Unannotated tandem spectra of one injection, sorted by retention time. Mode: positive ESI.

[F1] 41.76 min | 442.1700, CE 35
165.030[13]  176.907[14]  187.081[86]  191.106[23]  193.143[49]  195.137[19]  213.163[24]  227.129[276]  229.184[16]  244.981[125]  245.907[22]  251.285[18]  263.137[118]  266.240[43]  271.014[72]  289.096[627]  290.197[71]  308.199[15]  320.949[28]  355.245[50]  366.093[14]  379.272[33]  380.300[47]  387.157[13]  397.246[548]  398.226[146]  401.316[17]  405.342[24]  406.294[80]  414.233[25]  423.255[174]  424.372[547]  425.088[1000]  425.735[23]  432.277[15]  433.135[23]

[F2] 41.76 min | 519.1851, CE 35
161.068[43]  163.053[44]  170.191[288]  187.075[177]  189.121[74]  195.059[85]  223.159[49]  224.907[105]  243.047[48]  271.260[53]  279.261[40]  300.337[55]  309.148[96]  311.195[110]  317.070[163]  318.287[76]  319.031[44]  324.106[101]  327.344[64]  339.243[194]  343.239[53]  357.057[1000]  365.381[56]  371.292[71]  381.346[47]  387.245[180]  430.137[49]  454.817[56]  457.743[62]  458.899[70]  473.329[46]  483.295[98]  488.112[77]  500.249[171]  501.210[564]  509.770[59]

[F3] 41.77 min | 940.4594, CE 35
326.068[19]  381.331[30]  399.290[395]  455.397[13]  496.249[55]  524.169[108]  536.447[18]  542.313[125]  609.514[133]  639.294[13]  657.389[55]  724.340[38]  736.316[18]  754.153[37]  754.776[11]  849.438[197]  867.465[1000]  904.601[11]  911.102[14]  922.488[418]

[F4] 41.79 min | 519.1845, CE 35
151.026[44]  161.101[48]  170.130[128]  186.976[58]  195.168[30]  205.121[46]  207.117[30]  223.116[40]  241.153[29]  249.142[48]  271.143[71]  279.123[68]  307.262[79]  317.154[39]  318.099[90]  321.178[55]  323.982[31]  327.249[86]  339.289[224]  343.321[58]  351.222[32]  356.987[1000]  365.356[36]  377.265[30]  387.085[117]  390.228[55]  412.159[33]  415.169[39]  438.297[45]  453.271[55]  455.140[40]  471.319[39]  483.127[122]  500.243[248]  501.340[773]  510.083[93]

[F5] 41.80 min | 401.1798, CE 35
243.185[11]  261.131[16]  279.141[13]  347.238[32]  365.151[64]  383.158[1000]

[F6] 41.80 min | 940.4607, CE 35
326.212[28]  381.265[36]  399.319[282]  400.330[14]  411.222[22]  496.240[44]  523.792[17]  524.404[87]  536.442[11]  542.279[112]  609.453[125]  657.264[37]  665.580[15]  718.593[10]  724.388[33]  736.376[15]  754.352[74]  778.532[12]  848.903[27]  849.522[208]  867.484[1000]  922.607[424]

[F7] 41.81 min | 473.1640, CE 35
175.035[47]  207.204[74]  225.160[142]  233.159[42]  243.022[74]  260.836[250]  265.137[1000]  267.065[44]  294.231[36]  308.239[48]  309.132[31]  311.192[79]  320.950[497]  338.834[41]  343.284[44]  344.260[50]  353.177[39]  369.185[100]  384.409[31]  387.171[343]  408.279[83]  408.897[54]  411.278[62]  412.379[49]  413.077[135]  419.131[50]  426.244[108]  427.037[644]  428.440[259]  429.169[777]  436.955[139]  454.389[182]  455.180[333]  456.133[87]  463.490[42]  464.302[34]

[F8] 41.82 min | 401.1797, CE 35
243.107[14]  261.200[27]  279.262[13]  327.152[13]  347.097[16]  365.087[48]  383.190[1000]  391.735[13]

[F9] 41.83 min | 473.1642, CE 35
175.036[30]  207.091[105]  217.051[28]  219.058[60]  225.202[88]  230.924[40]  243.032[42]  260.932[238]  265.127[1000]  267.088[44]  293.286[29]  309.089[29]  311.200[96]  320.835[405]  326.260[34]  333.119[36]  338.891[34]  352.962[34]  367.240[25]  369.043[111]  387.230[417]  399.824[25]  408.234[39]  409.148[40]  411.257[44]  413.056[117]  426.461[132]  427.097[651]  429.280[505]  436.521[29]  437.197[80]  446.257[27]  454.277[115]  455.110[310]  456.042[91]  464.051[28]

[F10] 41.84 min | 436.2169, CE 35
130.066[57]  135.093[327]  137.106[326]  138.032[93]  211.186[380]  248.934[131]  250.270[66]  265.088[199]  266.066[123]  272.970[49]  274.191[90]  275.155[95]  307.942[79]  362.956[375]  363.822[146]  365.284[95]  366.201[95]  371.965[305]  372.723[71]  379.013[55]  383.043[527]  384.175[813]  390.478[127]  391.123[376]  392.125[127]  393.271[78]  398.974[51]  400.003[191]  401.177[838]  402.061[1000]  405.698[56]  407.333[66]  418.471[220]  419.206[460]  420.308[75]  427.816[161]

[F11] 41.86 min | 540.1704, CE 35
180.060[18]  325.208[10]  343.206[1000]  360.289[179]  361.057[549]  377.399[26]  378.065[86]  393.260[14]  481.400[10]  496.544[17]  521.298[34]  522.258[45]

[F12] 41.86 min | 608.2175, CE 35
181.102[186]  189.147[56]  205.032[851]  223.016[74]  231.033[151]  243.164[38]  247.153[848]  271.136[230]  289.093[757]  307.237[61]  317.232[81]  348.956[41]  375.203[267]  387.265[49]  392.307[169]  393.166[1000]  398.665[178]  410.368[41]  411.110[336]  419.216[78]  427.171[73]  428.127[66]  428.918[729]  431.337[35]  445.054[133]  446.133[81]  475.158[48]  495.253[48]  543.051[39]  561.090[146]  562.017[91]  563.362[77]  571.627[45]  589.337[207]  590.278[145]  599.460[76]

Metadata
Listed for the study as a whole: Petroselinum crispum, blank sample
MS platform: LTQ-FT (Thermo Fisher Scientific)
This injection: cultivar: Paramount; tissue: root; organism: Petroselinum crispum; treatment: cultivation shelf grown
Title: LC-MS analysis of parsley
